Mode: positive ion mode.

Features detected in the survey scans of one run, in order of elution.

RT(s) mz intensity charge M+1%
1057 572.508 2.2e1 - -
1058 401.945 2.3e1 - -
1058 687.637 2.1e1 - -
1058 102.092 1.7e1 - -
1058 974.842 1.4e1 - -
1058 690.672 3.6e1 - -
1058 574.545 3.4e1 - -
1058 677.671 3.4e1 - -
1058 634.884 2.9e1 - -
1058 655.603 2.5e1 - -
1058 567.561 2.1e1 - -
1059 825.717 3.4e1 - -
1059 631.595 3.4e1 - -
1059 534.505 2.9e1 - -
1059 851.706 1.6e1 - -
1059 701.552 1.5e1 - -
1059 766.744 1.2e1 - -
1059 406.331 1.0e1 - -
1059 562.540 3.6e1 - -
1059 673.631 2.6e1 - -
1060 573.522 2.2e1 - -
1060 566.901 3.6e1 - -
1060 550.538 3.2e1 - -
1060 770.850 2.4e1 - -
1060 684.637 2.1e1 - -
1060 535.499 2.1e1 - -
1060 511.494 1.8e1 - -
1061 602.562 3.2e1 - -
1061 628.582 2.9e1 - -
1061 762.755 1.7e1 - -
1061 547.499 2.2e1 - -
1062 563.538 3.4e1 - -
1062 579.550 3.2e1 - -
1062 637.644 3.1e1 - -
1062 712.648 2.6e1 - -
1062 612.645 2.6e1 - -
1062 643.602 2.4e1 - -
1062 413.280 2.3e1 - -
1062 697.677 2.0e1 - -
1062 799.705 3.0e1 - -
